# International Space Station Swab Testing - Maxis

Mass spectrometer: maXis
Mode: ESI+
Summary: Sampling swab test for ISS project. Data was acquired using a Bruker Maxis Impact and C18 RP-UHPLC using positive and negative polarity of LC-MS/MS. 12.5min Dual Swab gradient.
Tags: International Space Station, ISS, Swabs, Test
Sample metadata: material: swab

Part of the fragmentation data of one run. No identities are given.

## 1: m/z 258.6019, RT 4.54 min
[105.034, 100]|[163.074, 37]|[179.001, 24]|[197.011, 23]|[215.021, 22]|[160.990, 21]|[243.159, 16]|[91.054, 10]|[135.119, 10]|[106.039, 9]|[164.079, 9]|[107.086, 9]|[83.088, 8]|[77.042, 8]|[131.002, 7]|[133.102, 7]|[211.062, 6]|[167.033, 6]|[145.097, 5]|[151.075, 5]|[149.094, 5]|[155.018, 5]

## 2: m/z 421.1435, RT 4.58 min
[421.142, 100]|[419.238, 17]|[105.033, 9]|[419.201, 9]|[305.097, 7]|[215.021, 6]|[157.083, 4]|[313.094, 3]|[197.012, 3]|[295.081, 3]|[163.075, 3]|[261.107, 3]|[135.080, 3]|[145.100, 3]|[178.999, 3]|[160.988, 2]|[137.095, 2]|[258.096, 2]|[302.144, 2]|[125.094, 2]|[192.090, 2]|[151.074, 2]

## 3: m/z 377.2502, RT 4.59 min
[258.099, 100]|[105.034, 31]|[215.021, 29]|[197.011, 27]|[295.083, 24]|[313.093, 24]|[179.001, 23]|[160.990, 19]|[191.058, 9]|[217.141, 8]|[259.101, 7]|[277.072, 7]|[209.069, 6]|[125.096, 6]|[163.075, 6]|[173.048, 5]|[249.099, 5]|[296.088, 4]|[314.097, 3]|[97.100, 3]|[255.052, 3]|[237.042, 3]

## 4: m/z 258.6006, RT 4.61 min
[105.033, 100]|[197.010, 72]|[215.021, 64]|[179.000, 58]|[160.990, 54]|[163.074, 27]|[106.037, 10]|[164.078, 6]|[184.003, 6]|[191.058, 6]|[112.991, 6]|[216.024, 6]|[165.992, 5]|[180.003, 5]|[198.014, 5]|[77.039, 5]|[147.982, 5]|[193.015, 5]|[211.026, 5]|[175.006, 4]|[161.994, 4]|[233.032, 4]

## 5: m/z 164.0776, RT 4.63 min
[105.034, 100]|[77.039, 23]|[95.050, 12]|[106.037, 8]|[81.035, 2]|[78.044, 2]

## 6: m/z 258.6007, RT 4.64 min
[105.033, 100]|[215.021, 50]|[197.011, 49]|[179.000, 45]|[160.990, 40]|[163.074, 32]|[106.036, 14]|[112.990, 6]|[180.002, 6]|[164.078, 5]|[184.003, 5]|[198.014, 4]|[165.993, 4]|[191.057, 4]|[216.025, 3]|[161.995, 3]|[233.032, 3]|[77.039, 3]|[209.069, 3]|[193.015, 3]|[133.016, 3]|[173.046, 3]

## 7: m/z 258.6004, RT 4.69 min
[215.020, 100]|[197.010, 99]|[179.000, 81]|[105.033, 77]|[160.990, 69]|[163.074, 22]|[106.037, 9]|[112.991, 8]|[198.014, 8]|[165.992, 7]|[216.025, 7]|[191.057, 7]|[184.002, 7]|[147.982, 6]|[180.003, 6]|[161.994, 6]|[173.048, 5]|[233.031, 5]|[189.042, 4]|[202.013, 4]|[164.078, 4]|[209.068, 4]

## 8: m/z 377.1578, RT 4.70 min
[258.098, 100]|[215.021, 80]|[197.011, 74]|[295.082, 70]|[179.000, 59]|[160.990, 49]|[105.033, 36]|[313.093, 33]|[277.072, 30]|[197.081, 26]|[191.058, 19]|[206.087, 16]|[209.067, 14]|[145.069, 12]|[296.086, 10]|[173.048, 9]|[216.025, 8]|[259.100, 8]|[237.041, 5]|[233.030, 5]|[255.051, 5]|[154.074, 5]

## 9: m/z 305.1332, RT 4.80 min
[305.132, 100]|[237.099, 29]|[105.033, 27]|[215.021, 20]|[197.010, 16]|[149.057, 14]|[219.090, 13]|[175.072, 13]|[119.085, 13]|[229.074, 11]|[288.192, 11]|[95.086, 10]|[145.097, 10]|[303.155, 10]|[105.069, 10]|[93.070, 9]|[135.077, 9]|[160.992, 8]|[201.083, 8]|[151.070, 8]|[123.081, 8]|[183.070, 8]

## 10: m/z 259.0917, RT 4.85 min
[259.092, 100]|[105.034, 66]|[197.010, 36]|[245.068, 26]|[106.038, 26]|[179.000, 26]|[91.055, 23]|[93.069, 23]|[215.020, 23]|[98.976, 18]|[163.075, 18]|[160.990, 16]|[129.070, 15]|[95.084, 14]|[255.091, 14]|[137.060, 12]|[153.068, 11]|[99.046, 11]|[143.084, 11]|[149.010, 11]|[159.116, 11]|[189.006, 11]

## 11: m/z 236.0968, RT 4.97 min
[105.034, 100]|[227.058, 17]|[163.075, 17]|[209.047, 11]|[189.040, 8]|[153.021, 5]|[171.032, 4]|[77.038, 4]|[131.000, 3]|[193.034, 3]|[207.051, 3]|[79.056, 2]|[150.090, 2]|[149.015, 2]|[183.034, 2]|[95.050, 2]|[105.071, 2]|[215.059, 2]|[121.098, 2]|[191.037, 2]|[136.076, 2]|[164.075, 1]

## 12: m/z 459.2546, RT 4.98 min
[215.125, 100]|[456.224, 59]|[125.095, 50]|[171.102, 26]|[261.106, 24]|[457.227, 23]|[189.110, 21]|[227.125, 21]|[97.101, 19]|[233.078, 18]|[197.115, 15]|[135.080, 13]|[107.085, 12]|[216.128, 9]|[109.102, 9]|[153.089, 8]|[123.079, 8]|[271.152, 7]|[179.104, 7]|[95.086, 7]|[133.103, 7]|[99.044, 7]

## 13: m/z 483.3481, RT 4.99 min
[261.106, 100]|[117.090, 51]|[261.040, 40]|[481.233, 35]|[175.133, 26]|[165.088, 19]|[241.070, 17]|[149.096, 17]|[123.042, 17]|[227.122, 16]|[151.073, 15]|[245.137, 15]|[279.043, 14]|[243.026, 13]|[262.113, 13]|[139.076, 13]|[161.094, 13]|[119.085, 12]|[133.101, 12]|[247.128, 12]|[480.253, 12]|[163.073, 12]

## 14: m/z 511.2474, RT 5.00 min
[511.246, 100]|[509.237, 22]|[267.119, 20]|[508.339, 19]|[509.297, 17]|[391.133, 13]|[261.109, 12]|[323.144, 9]|[508.247, 7]|[301.094, 7]|[477.203, 7]|[107.048, 6]|[245.066, 6]|[163.110, 6]|[165.089, 6]|[155.106, 5]|[263.077, 5]|[289.095, 5]|[171.100, 5]|[305.176, 5]|[245.135, 4]|[285.139, 4]

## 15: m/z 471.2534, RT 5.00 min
[261.107, 100]|[233.076, 26]|[262.112, 20]|[245.068, 16]|[301.092, 14]|[263.079, 13]|[227.058, 10]|[469.238, 9]|[283.084, 7]|[227.122, 6]|[191.105, 6]|[468.219, 5]|[175.110, 4]|[471.247, 4]|[234.078, 4]|[125.098, 4]|[209.116, 3]|[245.138, 3]|[163.113, 3]|[259.088, 3]|[302.094, 3]|[149.096, 3]

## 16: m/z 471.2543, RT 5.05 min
[261.107, 100]|[233.076, 22]|[262.110, 16]|[227.126, 10]|[163.111, 10]|[469.238, 9]|[249.143, 6]|[171.099, 6]|[181.121, 6]|[125.095, 5]|[234.082, 5]|[209.114, 5]|[245.067, 4]|[247.132, 4]|[97.101, 4]|[121.101, 4]|[153.125, 4]|[111.082, 4]|[221.115, 4]|[111.042, 3]|[109.066, 3]|[189.111, 3]

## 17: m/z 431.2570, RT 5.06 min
[431.256, 100]|[227.126, 3]|[125.096, 3]|[428.231, 2]|[371.236, 2]|[429.232, 2]|[233.075, 2]|[171.100, 2]|[245.134, 1]|[149.059, 1]|[209.115, 1]|[163.111, 1]|[429.277, 1]|[215.019, 1]|[277.141, 1]|[123.077, 1]|[135.079, 1]|[189.117, 1]|[109.063, 1]|[317.168, 1]|[415.234, 1]|[165.089, 1]

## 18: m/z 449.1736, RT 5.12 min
[449.173, 100]|[333.091, 31]|[241.141, 8]|[125.096, 7]|[139.110, 6]|[334.095, 6]|[245.135, 6]|[227.126, 5]|[259.152, 5]|[171.101, 4]|[203.125, 4]|[233.075, 4]|[121.100, 4]|[447.233, 3]|[189.110, 3]|[97.100, 3]|[185.118, 2]|[411.232, 2]|[260.154, 1]|[107.085, 1]|[81.070, 1]|[246.140, 1]

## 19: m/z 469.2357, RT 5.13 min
[261.108, 100]|[469.235, 58]|[233.076, 27]|[467.223, 18]|[262.111, 13]|[225.109, 8]|[267.119, 7]|[466.241, 6]|[281.132, 6]|[97.101, 6]|[149.095, 6]|[227.127, 6]|[211.091, 6]|[125.095, 5]|[171.099, 4]|[259.087, 4]|[123.080, 4]|[161.096, 4]|[234.084, 3]|[147.080, 3]|[121.100, 3]|[109.064, 3]

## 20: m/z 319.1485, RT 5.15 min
[319.148, 100]|[197.114, 16]|[284.161, 9]|[302.171, 8]|[227.176, 7]|[137.094, 6]|[133.099, 6]|[135.079, 6]|[107.085, 6]|[159.116, 6]|[203.061, 5]|[149.059, 5]|[171.116, 5]|[197.013, 5]|[148.075, 4]|[317.175, 4]|[273.181, 4]|[197.040, 4]|[117.068, 4]|[105.033, 4]|[263.078, 4]|[227.058, 3]

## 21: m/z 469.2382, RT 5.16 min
[261.107, 100]|[233.075, 43]|[469.235, 32]|[262.111, 16]|[381.090, 13]|[277.067, 12]|[125.096, 11]|[467.259, 11]|[133.102, 9]|[467.220, 9]|[227.124, 8]|[129.051, 7]|[83.085, 6]|[161.093, 6]|[111.080, 6]|[163.112, 6]|[153.089, 6]|[347.106, 5]|[466.236, 5]|[107.085, 5]|[234.077, 4]|[119.085, 4]

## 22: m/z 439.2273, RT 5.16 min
[439.227, 100]|[436.271, 34]|[437.244, 32]|[233.074, 25]|[143.084, 14]|[217.141, 13]|[251.121, 11]|[135.079, 9]|[125.095, 9]|[249.141, 9]|[263.074, 9]|[211.094, 9]|[161.094, 8]|[283.147, 7]|[167.103, 7]|[123.080, 7]|[149.096, 7]|[157.098, 7]|[121.099, 7]|[343.169, 7]|[95.087, 7]|[151.110, 7]

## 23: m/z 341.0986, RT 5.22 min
[105.033, 100]|[240.228, 67]|[163.076, 44]|[149.059, 37]|[95.085, 28]|[157.083, 19]|[113.059, 18]|[133.103, 14]|[93.069, 14]|[107.085, 14]|[111.081, 13]|[109.101, 12]|[143.084, 12]|[135.116, 12]|[151.109, 11]|[179.002, 11]|[106.035, 11]|[164.074, 10]|[131.086, 10]|[161.094, 10]|[99.043, 10]|[173.134, 10]

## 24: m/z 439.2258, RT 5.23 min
[439.226, 100]|[436.270, 21]|[437.247, 18]|[233.076, 13]|[251.122, 10]|[211.092, 10]|[81.070, 6]|[149.057, 5]|[153.091, 5]|[125.095, 5]|[107.086, 5]|[109.101, 5]|[189.109, 5]|[95.086, 5]|[143.085, 5]|[267.117, 5]|[321.166, 5]|[155.106, 5]|[159.118, 5]|[245.140, 4]|[163.111, 4]|[227.126, 4]

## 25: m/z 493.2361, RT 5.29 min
[493.235, 100]|[249.107, 55]|[305.133, 28]|[491.262, 12]|[250.110, 10]|[245.137, 7]|[267.117, 6]|[233.076, 5]|[163.111, 4]|[227.128, 4]|[306.137, 4]|[189.110, 4]|[125.095, 3]|[171.104, 3]|[261.106, 3]|[181.120, 3]|[135.116, 3]|[211.092, 3]|[490.331, 3]|[149.060, 3]|[149.094, 2]|[303.193, 2]

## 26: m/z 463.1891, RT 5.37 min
[463.188, 100]|[347.107, 18]|[461.251, 4]|[233.076, 3]|[348.106, 2]|[125.095, 2]|[461.301, 1]|[255.156, 1]|[461.210, 1]|[97.100, 1]|[135.116, 1]|[149.096, 1]|[245.134, 1]|[135.079, 1]|[227.123, 1]|[269.107, 1]|[153.128, 1]|[461.181, 1]|[217.139, 1]|[189.110, 1]|[107.084, 1]|[273.163, 1]

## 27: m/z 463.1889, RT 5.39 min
[463.189, 100]|[347.107, 22]|[348.110, 5]|[233.076, 4]|[461.243, 2]|[362.265, 2]|[261.107, 2]|[461.286, 1]|[219.174, 1]|[271.110, 1]|[249.106, 1]|[234.079, 1]|[109.101, 1]|[105.069, 1]|[149.060, 1]|[363.270, 1]|[123.081, 1]|[341.152, 1]|[251.125, 1]|[221.113, 1]|[121.100, 1]|[266.169, 1]

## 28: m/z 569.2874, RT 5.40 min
[569.287, 100]|[381.184, 15]|[409.214, 8]|[409.180, 7]|[567.272, 7]|[395.200, 6]|[211.092, 6]|[227.126, 6]|[567.303, 5]|[261.107, 5]|[125.095, 4]|[382.189, 4]|[566.368, 3]|[171.101, 3]|[423.196, 3]|[183.060, 3]|[189.112, 3]|[213.112, 3]|[233.075, 3]|[183.100, 3]|[245.134, 3]|[151.071, 2]

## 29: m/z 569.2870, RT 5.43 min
[569.287, 100]|[567.276, 26]|[381.185, 19]|[227.123, 16]|[321.117, 13]|[261.106, 13]|[566.368, 12]|[323.182, 10]|[125.096, 10]|[321.198, 9]|[395.196, 8]|[269.132, 7]|[189.110, 7]|[171.102, 7]|[219.053, 6]|[303.106, 6]|[245.135, 6]|[211.089, 6]|[415.224, 6]|[123.080, 6]|[237.061, 6]|[382.183, 5]

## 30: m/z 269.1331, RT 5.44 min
[269.133, 100]|[267.153, 77]|[219.051, 50]|[110.975, 37]|[201.041, 37]|[149.051, 28]|[183.031, 28]|[126.971, 28]|[237.060, 24]|[131.036, 22]|[105.070, 18]|[128.986, 18]|[105.031, 17]|[107.086, 16]|[162.989, 16]|[95.086, 16]|[249.143, 15]|[146.997, 14]|[144.979, 14]|[190.985, 12]|[254.244, 12]|[119.085, 11]

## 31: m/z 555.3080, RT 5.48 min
[555.307, 100]|[395.200, 21]|[553.290, 17]|[125.095, 12]|[227.127, 11]|[367.206, 9]|[409.216, 9]|[171.101, 8]|[157.085, 7]|[269.134, 7]|[213.110, 6]|[245.136, 6]|[261.107, 5]|[211.094, 5]|[307.188, 5]|[183.097, 5]|[309.197, 5]|[381.221, 5]|[233.076, 4]|[347.179, 4]|[189.109, 4]|[197.077, 4]

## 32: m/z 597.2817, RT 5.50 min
[597.280, 100]|[409.179, 18]|[423.194, 11]|[437.209, 10]|[211.091, 7]|[410.182, 5]|[227.125, 5]|[595.330, 4]|[197.077, 3]|[424.196, 3]|[183.062, 2]|[213.110, 2]|[438.213, 2]|[125.094, 2]|[351.212, 2]|[401.211, 1]|[157.085, 1]|[387.199, 1]|[199.094, 1]|[171.101, 1]|[189.109, 1]|[594.319, 1]

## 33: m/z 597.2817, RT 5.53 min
[597.281, 100]|[409.179, 25]|[595.337, 18]|[595.299, 12]|[437.207, 12]|[389.166, 10]|[227.126, 9]|[351.211, 7]|[211.091, 7]|[423.195, 7]|[594.324, 6]|[125.095, 6]|[183.060, 5]|[261.107, 4]|[197.076, 3]|[171.101, 3]|[329.145, 3]|[410.180, 3]|[353.216, 3]|[371.205, 3]|[438.214, 3]|[189.109, 2]

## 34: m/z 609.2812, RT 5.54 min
[609.281, 100]|[423.195, 15]|[209.076, 13]|[435.192, 11]|[421.181, 10]|[607.304, 4]|[424.194, 3]|[211.093, 3]|[227.127, 3]|[213.110, 3]|[436.198, 2]|[422.183, 2]|[197.077, 2]|[125.095, 1]|[189.111, 1]|[210.080, 1]|[171.103, 1]|[245.069, 1]|[245.135, 1]|[157.087, 1]|[141.090, 1]|[155.103, 1]

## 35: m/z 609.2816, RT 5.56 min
[609.281, 100]|[209.077, 13]|[421.177, 11]|[423.196, 11]|[435.195, 8]|[607.302, 6]|[227.126, 4]|[422.179, 3]|[213.110, 3]|[424.196, 3]|[437.203, 3]|[211.091, 2]|[197.077, 2]|[337.233, 2]|[606.326, 2]|[123.078, 2]|[431.312, 2]|[171.100, 2]|[436.199, 1]|[125.096, 1]|[367.209, 1]|[365.191, 1]

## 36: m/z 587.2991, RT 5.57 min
[584.306, 100]|[227.126, 55]|[585.309, 39]|[171.100, 19]|[125.095, 18]|[189.111, 15]|[397.213, 15]|[213.110, 13]|[245.137, 13]|[399.197, 12]|[153.089, 11]|[396.200, 10]|[261.108, 9]|[123.079, 9]|[569.295, 9]|[424.197, 7]|[410.216, 7]|[383.205, 7]|[351.211, 7]|[587.294, 7]|[97.101, 7]|[157.084, 7]

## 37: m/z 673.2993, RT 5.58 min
[253.155, 100]|[670.267, 88]|[610.250, 65]|[227.128, 56]|[671.349, 53]|[671.269, 46]|[195.115, 41]|[359.142, 40]|[169.098, 39]|[670.338, 36]|[313.174, 34]|[550.226, 33]|[171.101, 27]|[254.159, 24]|[373.190, 21]|[143.082, 20]|[245.134, 18]|[430.190, 18]|[215.128, 17]|[131.082, 17]|[490.209, 17]|[209.120, 16]

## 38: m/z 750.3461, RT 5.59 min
[695.281, 100]|[253.156, 59]|[635.261, 57]|[313.176, 31]|[575.239, 30]|[195.115, 17]|[515.217, 16]|[455.198, 10]|[95.050, 10]|[254.160, 9]|[211.145, 7]|[373.195, 7]|[331.187, 7]|[314.180, 7]|[235.145, 7]|[395.181, 6]|[169.099, 6]|[398.238, 6]|[167.086, 6]|[433.215, 5]|[747.401, 5]|[129.069, 5]

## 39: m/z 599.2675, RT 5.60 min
[597.280, 100]|[599.267, 89]|[597.310, 85]|[411.165, 78]|[227.125, 61]|[425.180, 51]|[596.325, 28]|[439.160, 26]|[213.112, 24]|[125.096, 23]|[301.092, 22]|[359.141, 22]|[413.216, 21]|[409.178, 20]|[171.099, 20]|[189.111, 20]|[123.080, 17]|[263.076, 17]|[365.130, 16]|[457.167, 16]|[245.136, 15]|[453.176, 14]

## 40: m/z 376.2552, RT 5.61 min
[376.255, 100]|[302.183, 28]|[292.199, 26]|[209.126, 16]|[293.184, 16]|[275.172, 10]|[218.126, 7]|[303.185, 6]|[208.143, 5]|[358.245, 3]|[294.187, 3]|[125.070, 3]|[219.110, 2]|[210.129, 2]|[126.054, 2]|[210.113, 2]|[276.175, 2]|[274.187, 1]|[191.115, 1]|[343.223, 1]|[359.248, 1]

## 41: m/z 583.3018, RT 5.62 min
[583.303, 100]|[404.232, 31]|[581.301, 16]|[395.197, 16]|[395.224, 13]|[404.735, 12]|[409.218, 12]|[227.124, 12]|[211.094, 9]|[395.732, 8]|[423.194, 7]|[405.237, 6]|[580.307, 6]|[125.095, 5]|[580.349, 4]|[189.111, 4]|[171.100, 4]|[267.154, 4]|[398.236, 4]|[558.007, 4]|[95.084, 4]|[396.200, 4]

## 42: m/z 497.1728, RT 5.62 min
[497.171, 100]|[261.106, 17]|[277.064, 12]|[376.257, 7]|[129.051, 7]|[377.257, 5]|[233.073, 4]|[381.091, 3]|[163.073, 3]|[495.266, 3]|[375.137, 2]|[262.111, 2]|[317.093, 1]|[432.209, 1]|[302.183, 1]|[119.085, 1]|[125.094, 1]|[285.059, 1]|[404.235, 1]|[105.033, 1]|[404.733, 1]|[149.094, 1]

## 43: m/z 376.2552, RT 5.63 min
[376.255, 100]|[302.183, 34]|[292.199, 29]|[209.126, 22]|[293.184, 17]|[275.172, 13]|[218.126, 8]|[208.143, 6]|[303.185, 6]|[294.186, 4]|[126.054, 3]|[125.070, 3]|[358.245, 3]|[219.111, 3]|[210.127, 2]|[276.175, 2]|[191.117, 2]|[274.189, 2]|[343.223, 1]|[359.248, 1]|[304.188, 1]

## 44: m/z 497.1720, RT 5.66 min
[497.172, 100]|[233.077, 11]|[381.090, 8]|[261.108, 7]|[382.093, 3]|[305.096, 2]|[495.287, 2]|[157.082, 2]|[234.079, 1]|[375.138, 1]|[262.110, 1]|[277.066, 1]|[149.059, 1]|[376.253, 1]|[123.078, 1]|[189.113, 1]|[494.275, 1]|[235.080, 1]

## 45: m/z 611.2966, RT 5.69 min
[611.296, 100]|[423.194, 24]|[437.209, 12]|[211.091, 9]|[424.198, 6]|[227.125, 5]|[398.236, 4]|[197.077, 4]|[438.213, 3]|[213.109, 3]|[609.315, 2]|[401.213, 2]|[399.241, 2]|[125.095, 2]|[171.100, 1]|[189.110, 1]|[212.097, 1]|[415.228, 1]|[425.196, 1]|[157.084, 1]|[131.069, 1]|[553.254, 1]

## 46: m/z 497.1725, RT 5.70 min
[497.172, 100]|[233.075, 19]|[381.090, 15]|[261.106, 4]|[382.093, 3]|[234.079, 2]|[305.096, 2]|[157.082, 2]|[495.287, 1]|[383.096, 1]

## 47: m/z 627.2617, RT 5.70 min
[627.260, 100]|[439.158, 63]|[227.126, 62]|[624.028, 55]|[457.169, 45]|[213.109, 43]|[625.312, 31]|[263.079, 27]|[453.175, 26]|[245.069, 17]|[171.101, 14]|[471.184, 12]|[440.162, 12]|[624.297, 12]|[624.413, 11]|[249.063, 10]|[301.094, 10]|[458.173, 9]|[625.025, 9]|[227.057, 8]|[401.144, 8]|[231.053, 7]

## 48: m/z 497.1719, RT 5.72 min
[497.172, 100]|[233.076, 39]|[381.090, 29]|[382.094, 7]|[234.080, 5]|[261.106, 2]|[157.082, 2]|[305.096, 2]|[277.065, 1]|[383.096, 1]|[375.138, 1]|[235.082, 1]

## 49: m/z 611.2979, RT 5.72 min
[611.295, 100]|[423.193, 21]|[398.238, 13]|[609.314, 13]|[437.208, 11]|[227.126, 8]|[399.239, 5]|[211.092, 5]|[213.108, 4]|[125.096, 3]|[171.099, 3]|[424.194, 3]|[367.204, 3]|[438.209, 3]|[608.331, 2]|[385.182, 2]|[189.111, 2]|[197.079, 2]|[553.251, 2]|[451.225, 2]|[401.208, 2]|[493.241, 2]

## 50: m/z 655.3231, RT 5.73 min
[655.322, 100]|[227.125, 23]|[467.223, 15]|[653.312, 15]|[184.071, 11]|[481.234, 10]|[453.249, 7]|[652.348, 7]|[255.119, 6]|[413.214, 6]|[245.134, 6]|[163.110, 6]|[398.236, 5]|[397.216, 5]|[468.222, 5]|[123.081, 4]|[423.195, 4]|[265.138, 4]|[171.100, 4]|[213.109, 4]|[157.086, 4]|[424.195, 4]

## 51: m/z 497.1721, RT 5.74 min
[497.172, 100]|[233.075, 28]|[381.090, 21]|[277.065, 17]|[129.051, 7]|[382.093, 5]|[261.106, 3]|[234.079, 3]|[278.068, 2]|[375.137, 2]|[157.081, 1]|[305.094, 1]|[163.073, 1]|[105.033, 1]|[383.097, 1]|[495.283, 1]|[279.069, 1]

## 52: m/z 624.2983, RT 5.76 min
[622.021, 100]|[539.999, 13]|[558.010, 4]|[477.983, 4]|[621.410, 4]|[393.965, 3]|[475.986, 3]|[624.298, 3]|[455.982, 2]|[622.414, 2]|[413.971, 2]|[541.002, 2]|[435.194, 2]|[415.968, 2]|[331.949, 1]|[437.209, 1]|[209.075, 1]|[351.957, 1]

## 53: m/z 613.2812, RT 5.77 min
[425.179, 100]|[611.298, 98]|[613.280, 96]|[227.124, 45]|[453.175, 33]|[426.184, 25]|[301.094, 21]|[263.076, 19]|[423.194, 15]|[125.095, 15]|[443.189, 14]|[245.069, 12]|[471.186, 12]|[171.101, 12]|[437.213, 10]|[553.254, 10]|[227.056, 9]|[424.199, 9]|[283.084, 8]|[245.135, 8]|[454.178, 8]|[189.112, 7]

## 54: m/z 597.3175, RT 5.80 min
[597.316, 100]|[409.213, 23]|[595.336, 12]|[437.209, 11]|[227.126, 9]|[211.091, 8]|[410.218, 5]|[387.234, 4]|[125.095, 3]|[189.111, 3]|[171.099, 3]|[438.214, 3]|[389.164, 3]|[245.137, 2]|[183.097, 2]|[373.147, 2]|[594.328, 1]|[107.084, 1]|[415.228, 1]|[395.199, 1]|[123.080, 1]|[411.221, 1]

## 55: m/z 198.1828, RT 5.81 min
[198.183, 100]|[86.060, 49]|[91.055, 5]|[69.034, 5]|[98.059, 3]|[176.974, 3]|[128.988, 2]|[139.074, 2]

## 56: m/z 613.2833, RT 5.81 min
[611.324, 100]|[613.279, 90]|[425.180, 86]|[227.126, 68]|[610.309, 33]|[263.077, 28]|[125.095, 27]|[245.136, 25]|[453.175, 22]|[426.181, 20]|[189.108, 18]|[171.100, 17]|[367.212, 16]|[245.070, 15]|[153.089, 15]|[553.255, 15]|[301.095, 14]|[595.342, 14]|[121.100, 14]|[109.101, 13]|[453.233, 12]|[261.108, 12]

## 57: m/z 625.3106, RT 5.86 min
[622.021, 100]|[625.311, 100]|[437.209, 30]|[623.024, 26]|[211.091, 11]|[540.000, 11]|[438.213, 7]|[227.124, 6]|[477.984, 5]|[558.011, 4]|[475.988, 3]|[393.964, 3]|[541.001, 2]|[455.982, 2]|[415.226, 2]|[331.950, 2]|[413.971, 2]|[125.095, 2]|[415.967, 2]|[623.296, 1]|[171.101, 1]|[351.953, 1]

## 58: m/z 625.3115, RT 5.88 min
[622.020, 100]|[625.311, 44]|[623.023, 28]|[437.209, 14]|[540.000, 13]|[211.092, 6]|[477.983, 5]|[558.009, 4]|[393.966, 3]|[438.213, 3]|[227.125, 3]|[475.988, 3]|[541.001, 3]|[455.982, 3]|[331.948, 2]|[415.967, 2]|[413.970, 2]|[351.955, 1]|[415.229, 1]|[289.939, 1]|[559.015, 1]|[478.981, 1]

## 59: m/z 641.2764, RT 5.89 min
[641.275, 100]|[227.124, 96]|[453.173, 91]|[471.185, 50]|[639.325, 33]|[263.078, 31]|[454.179, 22]|[245.065, 17]|[228.127, 15]|[472.188, 12]|[415.158, 12]|[397.150, 11]|[301.091, 11]|[638.314, 11]|[189.110, 10]|[328.186, 9]|[283.080, 9]|[397.217, 9]|[125.095, 8]|[171.100, 8]|[638.371, 7]|[331.186, 7]

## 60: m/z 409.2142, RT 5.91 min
[409.216, 100]|[209.078, 12]|[407.236, 8]|[245.066, 5]|[145.101, 5]|[161.097, 4]|[105.070, 4]|[135.078, 4]|[127.111, 4]|[373.218, 4]|[247.084, 4]|[210.080, 3]|[165.126, 3]|[107.086, 3]|[119.087, 3]|[133.101, 3]|[93.070, 3]|[201.149, 3]|[243.090, 3]|[227.053, 3]|[159.115, 3]|[185.132, 3]
